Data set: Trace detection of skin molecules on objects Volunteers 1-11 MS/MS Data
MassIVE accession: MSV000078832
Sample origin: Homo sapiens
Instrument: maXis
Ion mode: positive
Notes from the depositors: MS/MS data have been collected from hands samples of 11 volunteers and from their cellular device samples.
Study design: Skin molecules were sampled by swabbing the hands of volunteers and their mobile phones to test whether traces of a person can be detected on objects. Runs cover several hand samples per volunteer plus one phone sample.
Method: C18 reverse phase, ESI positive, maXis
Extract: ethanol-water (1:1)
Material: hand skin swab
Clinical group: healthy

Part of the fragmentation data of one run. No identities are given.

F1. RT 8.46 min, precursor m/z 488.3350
# mass|relative abundance
488.3321|1.000
133.0858|0.080
314.3365|0.076
486.3509|0.075
351.1981|0.074
477.8477|0.064
235.1358|0.059
290.1581|0.059
202.1255|0.055
423.3108|0.054
354.9240|0.052
354.8978|0.047
380.3171|0.047
140.1216|0.044
80.9456|0.043
141.0484|0.043
352.8849|0.043
449.2890|0.043

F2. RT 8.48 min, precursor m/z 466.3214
# mass|relative abundance
466.3176|1.000
395.2971|0.163
197.9761|0.160
329.6886|0.156
463.3743|0.156
455.8295|0.150
123.1153|0.141
414.0683|0.141
215.1080|0.137
224.0939|0.137
372.3263|0.134
402.2553|0.128
220.1781|0.118
399.2414|0.115
464.3723|0.115
421.2136|0.105
405.3046|0.099
362.3433|0.096

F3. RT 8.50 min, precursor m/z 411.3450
# mass|relative abundance
411.3451|1.000
376.3162|0.198
409.3248|0.158
366.3708|0.142
95.0890|0.131
409.2186|0.113
156.1330|0.108
349.3557|0.108
349.3259|0.104
83.0835|0.101
316.3249|0.099
390.3231|0.099
353.7634|0.097
367.3774|0.095
393.3506|0.092
338.3384|0.090
398.9559|0.090
214.7993|0.088

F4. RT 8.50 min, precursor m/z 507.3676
# mass|relative abundance
507.3635|1.000
195.0989|0.296
210.1117|0.251
339.2918|0.214
469.3472|0.214
226.1204|0.206
486.6747|0.177
243.1476|0.173
505.5230|0.173
254.8783|0.169
468.3613|0.169
251.1170|0.165
489.2977|0.165
90.9763|0.161
181.0919|0.161
467.3485|0.161
505.3774|0.161
500.4113|0.156

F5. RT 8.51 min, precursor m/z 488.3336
# mass|relative abundance
233.1145|1.000
488.3352|1.000
129.9950|0.545
187.1068|0.500
189.1008|0.482
90.9765|0.473
273.2326|0.455
485.3337|0.446
423.3354|0.436
486.3646|0.391
200.9651|0.354
485.4076|0.354
210.8215|0.318
235.7584|0.318
234.1274|0.309
404.9010|0.309
185.1180|0.300
226.9615|0.300

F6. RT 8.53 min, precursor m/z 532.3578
# mass|relative abundance
532.3578|1.000
195.1064|0.157
264.1215|0.154
448.5396|0.148
144.0763|0.146
529.3866|0.146
261.1465|0.140
254.1330|0.126
449.3361|0.120
226.9525|0.118
301.0871|0.118
530.3442|0.115
443.9265|0.109
512.3961|0.106
329.2347|0.104
224.9647|0.101
339.1677|0.101
350.8707|0.101

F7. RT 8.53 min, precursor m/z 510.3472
# mass|relative abundance
510.3455|1.000
141.0934|0.164
444.8279|0.164
167.0716|0.158
227.1357|0.158
151.0606|0.149
439.3123|0.140
195.1020|0.137
301.2113|0.137
447.3610|0.137
97.1021|0.134
172.1065|0.134
339.2934|0.131
442.3356|0.131
304.8952|0.128
508.3672|0.128
147.1169|0.125
443.3359|0.125

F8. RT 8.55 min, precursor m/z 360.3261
# mass|relative abundance
360.3292|1.000
226.9488|0.442
321.1576|0.325
158.9640|0.247
90.9756|0.240
336.1377|0.227
326.1597|0.214
340.3662|0.182
358.1953|0.162
294.1765|0.149
346.1957|0.084
227.1265|0.071

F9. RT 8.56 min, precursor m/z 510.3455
# mass|relative abundance
510.3457|1.000
507.3865|0.347
235.2091|0.278
199.0918|0.259
209.1127|0.250
508.3607|0.245
235.1573|0.231
306.8847|0.218
508.2457|0.218
385.1850|0.213
336.2617|0.204
508.4014|0.199
508.5013|0.194
253.1794|0.190
196.9815|0.185
339.2846|0.185
417.4229|0.185
231.1879|0.181

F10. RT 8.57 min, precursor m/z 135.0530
# mass|relative abundance
135.0548|1.000
117.9625|0.544

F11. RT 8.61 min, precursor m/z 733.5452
# mass|relative abundance
733.5435|1.000
731.4958|0.169
731.5372|0.082
345.2001|0.077
393.2971|0.077
673.0527|0.074
350.3370|0.073
380.7625|0.070
303.1845|0.066
349.2360|0.062
432.2776|0.062
681.1779|0.060
264.1335|0.059
730.0178|0.057
731.1374|0.055
286.6954|0.054
430.9388|0.051
329.2372|0.050

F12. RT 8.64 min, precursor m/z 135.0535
# mass|relative abundance
135.0930|1.000
135.0039|0.921
135.0530|0.824

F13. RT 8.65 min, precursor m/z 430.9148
# mass|relative abundance
226.9531|1.000
429.2932|0.441
173.1306|0.336
384.2874|0.308
361.3358|0.280
429.2474|0.273
337.3272|0.259
384.3654|0.252
415.1581|0.224
158.9626|0.217
428.2888|0.203
283.2712|0.196
294.9579|0.189
385.3525|0.189
393.3149|0.175
365.2115|0.147
337.3564|0.140
328.8806|0.042

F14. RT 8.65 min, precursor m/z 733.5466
# mass|relative abundance
733.5382|1.000
731.5121|0.320
347.1879|0.259
213.1206|0.149
216.9206|0.146
430.9276|0.146
639.0729|0.143
531.1176|0.138
646.4195|0.132
723.1675|0.132
362.9295|0.130
173.0939|0.124
90.0793|0.121
434.8749|0.121
687.6779|0.121
731.0834|0.121
445.2552|0.118
294.9374|0.116

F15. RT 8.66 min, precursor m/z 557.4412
# mass|relative abundance
557.4377|1.000
554.3862|0.116
555.3873|0.095
553.8839|0.094
90.9820|0.083
555.4448|0.075
299.2155|0.068
554.8849|0.067
299.2396|0.065
547.5138|0.065
514.1855|0.064
541.1844|0.063
158.9563|0.059
120.0780|0.055
554.6964|0.055
113.0613|0.054
435.6715|0.054
446.2797|0.054

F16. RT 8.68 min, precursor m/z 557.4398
# mass|relative abundance
557.4403|1.000
554.3808|0.200
554.8906|0.159
553.8830|0.135
555.4232|0.029
447.2636|0.023
555.3487|0.022
555.8666|0.022
513.2842|0.021
226.9499|0.021
422.8813|0.021
555.6040|0.021
399.9695|0.020
555.8982|0.020
473.4667|0.019
508.1154|0.019
145.1044|0.019
207.1328|0.019

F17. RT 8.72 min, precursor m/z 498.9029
# mass|relative abundance
226.9487|1.000
158.9648|0.692
362.9219|0.219
430.9210|0.219
308.2867|0.212
366.8935|0.198
90.9744|0.194
496.2822|0.191
189.1336|0.184
294.9375|0.184
183.1155|0.180
157.9974|0.177
251.0255|0.170
81.0297|0.163
320.8723|0.159
413.3083|0.159
497.3585|0.159
195.0961|0.148

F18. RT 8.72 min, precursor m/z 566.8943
# mass|relative abundance
226.9514|1.000
362.9247|0.380
430.9066|0.336
298.9164|0.327
129.0601|0.308
564.8872|0.303
283.2646|0.240
430.2917|0.240
294.9409|0.236
491.3542|0.212
383.2628|0.202
563.4421|0.197
564.3248|0.197
431.3195|0.192
565.3411|0.192
431.9146|0.188
475.3814|0.183
552.5189|0.183

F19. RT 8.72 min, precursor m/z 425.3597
# mass|relative abundance
425.3624|1.000
197.0483|0.149
324.3553|0.134
330.9904|0.134
200.2383|0.126
315.9252|0.123
406.4632|0.123
423.4111|0.123
214.2021|0.120
123.1177|0.114
189.1281|0.114
237.2234|0.111
315.1762|0.106
149.0892|0.103
199.1422|0.103
319.1859|0.103
271.1981|0.100
363.3022|0.097

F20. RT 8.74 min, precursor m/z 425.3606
# mass|relative abundance
425.3625|1.000
423.3203|0.149
156.9914|0.124
229.1660|0.117
379.8671|0.117
177.1602|0.110
173.0913|0.108
419.1348|0.108
235.2180|0.096
423.2884|0.096
222.9136|0.094
378.8676|0.094
321.3248|0.092
161.0948|0.089
175.1093|0.089
226.9464|0.089
376.3285|0.087
253.1981|0.080

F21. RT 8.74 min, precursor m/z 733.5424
# mass|relative abundance
731.5230|1.000
731.4810|0.646
731.1423|0.518
724.5853|0.503
333.1793|0.447
628.3235|0.411
730.1639|0.411
733.5386|0.411
226.9554|0.397
178.9144|0.383
420.3246|0.383
157.1210|0.369
352.1639|0.369
690.4708|0.362
570.2648|0.354
373.2406|0.347
533.3869|0.347
293.2014|0.340

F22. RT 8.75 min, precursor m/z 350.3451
# mass|relative abundance
350.3434|1.000
265.9633|0.362
175.1462|0.356
114.0893|0.333
292.2656|0.281
248.2475|0.259
132.8242|0.236
323.3172|0.236
250.1785|0.213
280.2598|0.201
125.1318|0.190
207.1784|0.190
348.3343|0.178
303.3061|0.121
142.1606|0.080

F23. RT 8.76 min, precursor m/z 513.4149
# mass|relative abundance
513.4128|1.000
443.3346|0.114
437.2375|0.112
511.3965|0.112
226.9456|0.110
448.4836|0.103
510.8306|0.101
511.3522|0.099
435.4718|0.097
158.9661|0.095
235.1354|0.095
209.1208|0.091
359.1550|0.091
261.1490|0.088
378.8983|0.086
185.8897|0.084
243.9355|0.082
453.3488|0.082

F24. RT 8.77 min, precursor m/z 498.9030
# mass|relative abundance
226.9516|1.000
158.9649|0.958
350.3558|0.558
295.9490|0.500
362.9241|0.492
497.3857|0.408
433.3246|0.392
325.2689|0.383
156.9863|0.375
228.9551|0.367
356.7393|0.367
459.9747|0.367
131.0741|0.350
135.0984|0.342
497.3580|0.333
371.8391|0.308
451.3522|0.308
497.3144|0.308

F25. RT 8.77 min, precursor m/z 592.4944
# mass|relative abundance
592.4863|1.000
589.4124|0.343
249.1192|0.325
590.4081|0.236
224.9581|0.225
176.9801|0.218
560.8521|0.214
590.7151|0.199
335.1815|0.196
177.1098|0.192
184.8931|0.192
590.8940|0.192
291.2190|0.188
152.9113|0.184
346.7889|0.181
119.9123|0.173
357.9311|0.170
523.3763|0.166

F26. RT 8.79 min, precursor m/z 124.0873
# mass|relative abundance
124.0868|1.000
105.9545|0.131
85.0234|0.021

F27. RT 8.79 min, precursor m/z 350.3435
# mass|relative abundance
350.3394|1.000
224.1980|0.460
321.3120|0.394
181.1558|0.365
146.0737|0.358
348.3162|0.307
303.8360|0.248
347.6915|0.190

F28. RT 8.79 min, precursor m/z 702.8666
# mass|relative abundance
226.9502|1.000
430.9172|0.350
226.9791|0.291
674.4363|0.291
277.1797|0.241
638.6849|0.236
700.8617|0.236
689.2893|0.232
498.2949|0.227
184.0800|0.218
637.6599|0.214
700.9880|0.214
283.1135|0.205
325.2186|0.205
500.8910|0.205
99.0765|0.200
421.2216|0.200
447.8602|0.200

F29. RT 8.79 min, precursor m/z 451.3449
# mass|relative abundance
199.1952|1.000
90.9781|0.930
259.0255|0.807
365.1843|0.790
90.0622|0.755
103.8644|0.684
333.1390|0.649
381.3372|0.649
228.8767|0.632
359.3208|0.632
381.2867|0.614
391.2266|0.614
449.1978|0.614
413.2591|0.579
434.3932|0.561
449.3304|0.544
382.3010|0.526
376.3088|0.386

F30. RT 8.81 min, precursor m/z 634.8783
# mass|relative abundance
226.9489|1.000
632.4346|0.691
430.9171|0.294
362.9245|0.256
632.8727|0.240
278.2222|0.229
549.8145|0.225
574.7899|0.214
531.6395|0.210
363.1122|0.206
158.9620|0.198
569.3574|0.198
211.0956|0.195
606.5640|0.183
302.0118|0.179
429.3055|0.179
498.9084|0.176
576.4744|0.176

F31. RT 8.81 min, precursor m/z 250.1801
# mass|relative abundance
250.1777|1.000
135.0707|0.260
184.8823|0.130
247.9998|0.108

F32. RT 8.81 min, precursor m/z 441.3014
# mass|relative abundance
441.2980|1.000
277.1484|0.479
214.1465|0.444
439.3652|0.444
90.9765|0.436
301.2208|0.427
381.2868|0.367
157.1832|0.350
373.3170|0.342
439.3360|0.325
202.1252|0.282
426.3724|0.273
439.1567|0.273
402.2712|0.256
394.2893|0.239
403.2970|0.222
270.1898|0.214
171.0015|0.137

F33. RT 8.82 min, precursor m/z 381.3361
# mass|relative abundance
338.3421|1.000
338.4125|0.225
336.3120|0.217
338.1162|0.187
95.0869|0.183
128.1082|0.176
379.3343|0.169
191.9776|0.161
123.1131|0.150
124.1170|0.150
301.8874|0.146
303.3058|0.139
244.9181|0.131
282.2809|0.131
177.0621|0.127
226.9611|0.120
339.3535|0.120
321.3060|0.116

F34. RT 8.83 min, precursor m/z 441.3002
# mass|relative abundance
441.3005|1.000
438.2612|0.248
158.9736|0.234
439.4987|0.216
225.8539|0.197
439.3422|0.197
287.9935|0.179
438.4986|0.170
125.1028|0.156
393.7643|0.156
123.1176|0.151
349.6563|0.151
361.3143|0.151
422.3819|0.151
305.2591|0.147
196.1724|0.142
377.3089|0.142
339.2363|0.138

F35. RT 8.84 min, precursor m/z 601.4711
# mass|relative abundance
599.4461|1.000
158.9678|0.574
254.8779|0.383
345.2101|0.333
90.9743|0.327
576.1450|0.321
226.9503|0.315
174.0895|0.290
234.1027|0.290
565.4491|0.290
294.9303|0.284
321.3174|0.284
466.3824|0.278
305.2626|0.265
251.2490|0.259
331.2325|0.259
410.4662|0.259
293.2931|0.247

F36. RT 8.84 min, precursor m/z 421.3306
# mass|relative abundance
421.3344|1.000
226.9652|0.249
149.0234|0.244
216.9212|0.233
334.2473|0.228
85.1024|0.212
371.0418|0.212
294.1827|0.197
279.0589|0.192
374.3015|0.192
167.0352|0.187
356.9309|0.181
226.9459|0.176
285.8139|0.171
306.2781|0.166
226.9536|0.161
383.0715|0.161
419.1874|0.161

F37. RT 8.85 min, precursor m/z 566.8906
# mass|relative abundance
226.9502|1.000
430.9122|0.527
158.9646|0.414
564.3464|0.287
564.3983|0.283
376.3132|0.257
255.2372|0.249
452.3251|0.232
487.2495|0.224
294.9618|0.215
564.8606|0.215
116.1121|0.211
215.2220|0.207
565.3173|0.203
159.9709|0.194
361.1975|0.186
228.9613|0.181
522.2355|0.181

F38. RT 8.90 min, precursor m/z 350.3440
# mass|relative abundance
350.3415|1.000
321.3222|0.373
266.2517|0.319
111.0799|0.235
264.2466|0.230
137.1357|0.211
123.1153|0.201
261.1874|0.201
303.2918|0.196
165.0668|0.186
216.9202|0.162
251.2015|0.157
304.3041|0.152
322.3197|0.147
311.0615|0.093
239.2612|0.083

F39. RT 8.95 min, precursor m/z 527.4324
# mass|relative abundance
527.4268|1.000
525.8681|0.173
525.3118|0.165
503.9762|0.153
252.8829|0.117
441.3143|0.117
189.0841|0.114
167.1097|0.112
305.0993|0.112
440.9133|0.112
509.3887|0.109
325.1290|0.105
422.3532|0.100
362.9152|0.095
170.0121|0.092
226.9456|0.085
524.4051|0.085
129.0509|0.083

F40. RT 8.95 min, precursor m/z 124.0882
# mass|relative abundance
124.0889|1.000
108.0571|0.367
80.0888|0.351

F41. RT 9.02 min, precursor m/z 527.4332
# mass|relative abundance
527.4283|1.000
226.9506|0.149
525.2924|0.132
184.8840|0.115
273.1697|0.102
489.3057|0.100
495.4090|0.096
135.8902|0.091
410.7483|0.087
525.4258|0.085
320.8683|0.083
388.8347|0.083
316.6676|0.081
391.3133|0.081
140.1449|0.079
259.1217|0.079
459.3309|0.079
525.3896|0.079

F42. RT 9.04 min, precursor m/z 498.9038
# mass|relative abundance
226.9529|1.000
90.9768|0.235
158.9619|0.223
455.3065|0.211
158.9740|0.171
362.9317|0.165
90.9421|0.159
497.3324|0.159
226.9014|0.156
235.1356|0.147
184.8851|0.128
294.9413|0.116
388.3291|0.113
487.1306|0.110
496.3482|0.107
224.1446|0.104
496.3925|0.104
267.2817|0.101

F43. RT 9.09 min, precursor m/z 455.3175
# mass|relative abundance
452.5244|1.000
182.0834|0.983
175.9525|0.914
426.3851|0.914
343.1491|0.879
252.8754|0.811
184.9717|0.776
90.9744|0.672
320.8686|0.672
453.3746|0.672
158.9662|0.621
261.0202|0.586
316.1513|0.569
329.1871|0.535
184.8906|0.517
413.2636|0.465
453.1586|0.465
186.9081|0.293

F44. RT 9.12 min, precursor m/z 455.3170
# mass|relative abundance
455.3156|1.000
252.8692|0.293
184.8853|0.276
241.1698|0.265
453.3875|0.238
453.2901|0.221
184.9827|0.210
388.8548|0.210
354.8078|0.204
247.0520|0.199
452.5142|0.199
145.9898|0.193
222.0505|0.171
451.0698|0.166
385.7783|0.155
453.3531|0.133
372.8182|0.116
389.7024|0.094

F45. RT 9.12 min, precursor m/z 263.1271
# mass|relative abundance
263.1303|1.000
152.1133|0.324
220.9346|0.139
221.1090|0.087
161.9897|0.058

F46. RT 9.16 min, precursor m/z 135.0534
# mass|relative abundance
121.8345|1.000
123.9622|0.981
126.1172|0.774
121.0848|0.642

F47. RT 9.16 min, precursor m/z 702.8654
# mass|relative abundance
226.9520|1.000
430.9135|0.955
158.9637|0.782
699.5417|0.617
362.9240|0.542
679.5138|0.542
498.8973|0.504
684.7186|0.474
634.8682|0.436
699.7628|0.436
682.8567|0.421
586.4601|0.406
186.1232|0.398
502.3751|0.398
700.6617|0.391
402.2119|0.376
502.9013|0.368
364.9341|0.353

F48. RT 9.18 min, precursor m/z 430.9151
# mass|relative abundance
226.9496|1.000
90.9766|0.263
158.9631|0.241
429.3213|0.199
362.9164|0.165
362.9431|0.165
156.9936|0.146
312.3043|0.146
394.7115|0.143
338.3372|0.134
360.3202|0.134
428.3059|0.134
294.9401|0.120
250.2157|0.118
312.2656|0.109
365.1346|0.109
271.2104|0.106
91.9786|0.104

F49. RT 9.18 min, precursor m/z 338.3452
# mass|relative abundance
156.1474|1.000
83.0833|0.913
149.1301|0.913
321.3033|0.895
280.2559|0.825
221.2327|0.755
111.1259|0.702
322.3695|0.685
303.3020|0.667
291.8842|0.579
114.0869|0.474
256.2893|0.263
100.0707|0.246
254.1859|0.246

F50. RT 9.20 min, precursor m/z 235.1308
# mass|relative abundance
235.1279|1.000
210.8992|0.235
195.0264|0.200

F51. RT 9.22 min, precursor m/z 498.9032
# mass|relative abundance
226.9532|1.000
158.9616|0.365
362.9297|0.352
90.9814|0.194
457.2898|0.184
458.3358|0.171
178.8511|0.168
270.2446|0.168
297.9791|0.158
457.3382|0.158
298.2703|0.148
227.9508|0.145
295.0920|0.142
456.3220|0.142
294.9343|0.139
299.2749|0.139
274.1512|0.135
497.3739|0.135

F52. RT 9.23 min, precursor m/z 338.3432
# mass|relative abundance
223.2024|1.000
149.1358|0.929
235.2797|0.929
156.1458|0.893
266.2496|0.857
212.2017|0.839
207.2277|0.821
284.2853|0.804
169.0261|0.786
269.8673|0.786
85.0642|0.697
135.1198|0.625
270.0340|0.625
195.0855|0.607
303.3244|0.553
121.1049|0.536
254.2443|0.536
303.3001|0.428

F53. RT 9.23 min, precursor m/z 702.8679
# mass|relative abundance
226.9513|1.000
430.9181|0.683
645.2233|0.455
362.9291|0.357
659.6252|0.330
689.0051|0.303
447.3025|0.286
701.1332|0.281
689.9138|0.245
699.9803|0.237
665.2458|0.232
371.2425|0.228
265.1053|0.219
294.8597|0.219
699.0914|0.214
160.8984|0.210
509.3457|0.210
700.6014|0.205

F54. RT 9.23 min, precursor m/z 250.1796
# mass|relative abundance
250.1782|1.000
90.9803|0.205
190.1611|0.196
181.0816|0.170
206.7870|0.138
125.0255|0.130
214.0076|0.103

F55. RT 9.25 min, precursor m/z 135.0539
# mass|relative abundance
135.0531|1.000
121.0896|0.210
75.0261|0.185
113.0066|0.148

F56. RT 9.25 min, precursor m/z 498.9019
# mass|relative abundance
226.9514|1.000
362.9254|0.638
158.9660|0.409
432.3787|0.178
364.9351|0.175
138.9426|0.172
354.3331|0.162
158.9922|0.159
227.9639|0.156
320.8731|0.147
160.9741|0.144
488.8194|0.141
124.1641|0.137
171.0178|0.137
218.7529|0.137
298.2745|0.131
484.0119|0.131
263.1304|0.128

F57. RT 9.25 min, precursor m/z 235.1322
# mass|relative abundance
235.1320|1.000
124.0865|0.291
153.8627|0.267
208.1449|0.236
130.1019|0.230
220.8937|0.194

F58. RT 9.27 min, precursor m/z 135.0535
# mass|relative abundance
135.0530|1.000
132.0166|0.575
123.9624|0.529
119.8757|0.207
119.9911|0.161

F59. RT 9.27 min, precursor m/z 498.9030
# mass|relative abundance
226.9529|1.000
158.9652|0.703
320.8560|0.341
184.8883|0.219
362.9325|0.203
270.2397|0.172
242.1999|0.169
90.9812|0.166
294.9432|0.159
384.1985|0.159
496.8193|0.153
457.2971|0.150
465.2249|0.150
227.9536|0.147
497.2716|0.147
274.1445|0.144
350.3904|0.144
298.2754|0.131

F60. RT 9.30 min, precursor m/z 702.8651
# mass|relative abundance
226.9512|1.000
430.9167|0.371
700.4689|0.236
647.8674|0.191
406.3313|0.185
566.9041|0.185
321.3039|0.169
655.5341|0.163
158.9644|0.155
305.1730|0.155
671.0336|0.155
333.1799|0.152
497.7903|0.149
292.9635|0.146
135.1219|0.143
362.9198|0.129
439.1913|0.126
481.2672|0.126
